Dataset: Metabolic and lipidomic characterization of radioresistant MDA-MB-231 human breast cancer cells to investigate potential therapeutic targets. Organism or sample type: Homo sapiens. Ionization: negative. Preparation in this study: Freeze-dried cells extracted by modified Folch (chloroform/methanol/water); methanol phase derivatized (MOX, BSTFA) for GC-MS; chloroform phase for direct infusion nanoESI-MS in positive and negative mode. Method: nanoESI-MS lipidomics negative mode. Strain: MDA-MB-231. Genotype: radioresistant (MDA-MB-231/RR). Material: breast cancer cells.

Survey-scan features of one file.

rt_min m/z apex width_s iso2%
0.46 1040.4 3.9e3 7 -
0.46 534.3 3.8e3 4 -
0.46 625.3 3.0e3 2 -
0.46 1096.0 2.9e3 2 -
0.46 722.4 2.9e3 2 -
0.46 576.1 5.1e3 11 -
0.46 631.1 3.8e3 7 -
0.46 744.6 3.5e3 7 -
0.47 583.3 4.9e3 1 -
0.47 591.2 3.6e3 14 -
0.47 1038.6 2.8e3 2 -
0.47 534.6 6.4e3 2 -
0.47 592.0 5.6e3 6 -
0.47 617.1 4.6e3 11 -
0.47 581.7 3.5e3 4 -
0.47 721.6 3.4e3 6 -
0.47 551.4 3.4e3 9 -
0.47 821.6 2.8e3 2 -
0.47 536.0 6.6e3 9 -
0.47 580.2 5.1e3 8 -
0.47 598.0 5.0e3 5 -
0.47 819.6 4.2e3 2 -
0.47 588.9 4.1e3 4 -
0.47 567.7 3.7e3 1 -
0.47 831.6 3.3e3 8 -
0.47 624.4 3.1e3 2 -
0.47 1087.9 2.8e3 4 -
0.47 625.8 2.8e3 6 -
0.47 1068.2 2.7e3 5 -
0.47 804.4 2.7e3 3 -
0.47 511.1 5.3e3 6 -
0.47 863.6 5.1e3 2 -
0.47 607.4 4.4e3 2 -
0.47 600.0 4.3e3 9 -
0.47 762.3 3.9e3 4 -
0.47 791.4 3.7e3 5 -
0.47 557.0 4.9e3 10 -
0.47 834.7 4.1e3 3 -
0.47 774.4 3.9e3 8 -
0.47 792.4 3.3e3 5 -
0.47 1058.6 3.2e3 15 -
0.47 783.4 3.2e3 1 -
0.47 745.6 3.2e3 5 -
0.47 1041.7 3.0e3 5 -
0.47 1060.3 2.9e3 12 -
0.47 636.2 2.9e3 6 -
0.47 658.1 2.8e3 4 -
0.48 614.0 6.0e3 8 -
0.48 590.2 5.8e3 5 -
0.48 597.8 3.4e3 2 -
0.48 716.5 3.3e3 3 -
0.48 634.4 3.1e3 7 -
0.48 1086.9 2.9e3 2 -
0.48 628.2 2.9e3 13 -
0.48 861.7 2.8e3 1 -
0.48 1012.5 2.8e3 3 -
0.48 533.1 2.7e3 7 -
0.48 1044.8 2.7e3 2 -
0.48 790.8 4.7e3 1 -
0.48 1064.2 3.9e3 8 -
0.48 883.6 3.9e3 2 -
0.48 511.3 3.7e3 1 -
0.48 1062.1 3.6e3 7 -
0.48 552.4 3.2e3 3 -
0.48 1064.5 3.1e3 7 -
0.48 748.5 6.5e3 4 -
0.48 759.6 6.0e3 4 -
0.48 776.5 3.5e3 4 -
0.48 1057.7 2.7e3 17 -
0.48 512.1 2.7e3 4 -
0.48 760.9 6.8e3 4 -
0.48 836.5 4.1e3 6 -
0.48 591.7 3.9e3 3 -
0.48 637.0 3.3e3 4 -
0.48 1086.3 2.7e3 2 -
0.48 835.5 4.6e3 7 -
0.48 626.1 4.0e3 18 -
0.48 845.5 3.3e3 5 -
0.48 865.5 3.3e3 3 -
0.48 1043.4 3.2e3 2 -
0.48 576.4 3.1e3 1 -
0.48 549.3 3.0e3 14 -
0.49 612.1 6.5e3 10 -
0.49 595.9 4.8e3 1 -
0.49 509.0 4.6e3 11 -
0.49 766.5 4.4e3 4 -
0.49 604.9 3.3e3 5 -
0.49 539.1 6.1e3 7 -
0.49 748.6 5.9e3 4 -
0.49 552.1 4.5e3 7 -
0.49 607.7 4.1e3 6 -
0.49 613.6 3.6e3 2 -
0.49 638.1 2.8e3 12 -
0.49 819.4 6.0e3 9 -
0.49 606.5 5.8e3 7 -
0.49 587.9 5.0e3 12 -
0.49 775.5 4.0e3 14 -
0.49 883.6 3.9e3 3 -
0.49 1063.3 3.6e3 13 -
0.49 745.7 3.1e3 1 -
0.49 814.5 2.9e3 6 -
0.49 551.1 4.4e3 7 -
0.49 1086.6 2.7e3 4 -
0.50 559.9 4.0e3 5 -
0.50 861.6 3.7e3 4 -
0.50 589.1 3.5e3 7 -
0.50 1030.1 3.1e3 2 -
0.50 832.4 2.9e3 2 -
0.50 1053.2 2.8e3 5 -
0.50 718.1 2.8e3 1 -
0.50 807.4 6.3e3 2 -
0.50 579.1 4.9e3 10 -
0.50 806.2 4.6e3 10 -
0.50 540.2 3.9e3 7 -
0.50 818.9 3.3e3 1 -
0.50 1068.5 3.2e3 7 -
0.50 1014.5 3.0e3 2 -
0.50 772.6 2.8e3 6 -
0.50 533.0 2.7e3 5 -
0.50 608.9 6.8e3 9 -
0.50 863.5 4.8e3 2 -
0.50 750.6 4.7e3 7 -
0.50 1014.5 3.1e3 6 -
0.50 804.5 3.1e3 6 -
0.50 719.2 2.8e3 2 -
0.50 549.4 2.7e3 2 -
0.50 576.1 4.8e3 10 -
0.50 819.6 4.7e3 2 -
0.50 1042.6 3.0e3 1 -
0.50 1039.2 2.9e3 1 -
0.50 831.1 2.8e3 4 -
0.50 1037.3 2.7e3 1 -
0.50 611.5 5.5e3 2 -
0.50 616.9 4.3e3 12 -
0.50 744.6 2.9e3 5 -
0.50 626.9 2.7e3 1 -
0.51 809.2 5.4e3 3 -
0.51 1060.7 3.5e3 3 -
0.51 641.7 3.0e3 6 -
0.51 510.0 2.8e3 9 -
0.51 758.1 4.9e3 13 -
0.51 556.7 4.2e3 5 -
0.51 764.6 3.7e3 3 -
0.51 1069.5 3.7e3 5 -
0.51 773.6 3.4e3 4 -
0.51 784.6 3.4e3 2 -
0.51 864.6 3.2e3 2 -
0.51 1065.9 3.1e3 2 -
0.51 1069.7 3.0e3 6 -
0.51 757.6 2.8e3 1 -
0.51 512.1 2.7e3 6 -
0.51 1012.6 2.7e3 3 -
0.51 607.1 5.3e3 1 -
0.51 749.6 4.4e3 7 -
0.51 581.1 4.3e3 6 -
0.51 1037.9 3.2e3 2 -
0.51 590.2 5.6e3 4 -
0.51 560.7 5.0e3 1 -
0.51 758.8 4.4e3 3 -
0.51 639.3 2.8e3 6 -
0.51 818.4 6.3e3 3 -
0.51 785.0 5.1e3 6 -
0.51 889.6 3.0e3 6 -
0.51 816.6 2.9e3 3 -
0.51 844.4 2.9e3 4 -
0.52 539.1 6.2e3 3 -
0.52 534.6 5.6e3 2 -
0.52 784.1 4.9e3 9 -
0.52 607.8 4.8e3 2 -
0.52 834.4 4.1e3 4 -
0.52 569.5 2.8e3 1 -
0.52 842.5 2.7e3 2 -
0.52 818.1 5.5e3 1 -
0.52 758.1 5.0e3 7 -
0.52 1067.7 4.3e3 4 -
0.52 722.6 4.0e3 4 -
0.52 836.1 4.0e3 3 -
0.52 806.1 3.9e3 7 -
0.52 1088.0 3.2e3 14 -
0.52 1041.0 2.9e3 3 -
0.52 693.6 2.9e3 4 -
0.52 592.1 6.5e3 8 -
0.52 810.3 4.5e3 10 -
0.52 634.0 3.7e3 4 -
0.52 751.7 2.9e3 2 -
0.52 609.9 6.4e3 3 -
0.52 612.8 5.9e3 13 -
0.52 511.2 4.9e3 3 -
0.52 721.6 4.3e3 4 -
0.52 835.2 3.9e3 6 -
0.52 745.4 3.6e3 2 -
0.52 861.6 3.5e3 1 -
0.52 626.3 3.3e3 3 -
0.52 583.7 6.1e3 10 -
0.52 580.5 5.3e3 6 -
0.52 509.1 5.1e3 10 -
0.52 640.0 3.9e3 10 -
0.52 832.5 3.5e3 19 -
0.52 624.0 3.3e3 9 -
0.52 635.9 3.0e3 7 -
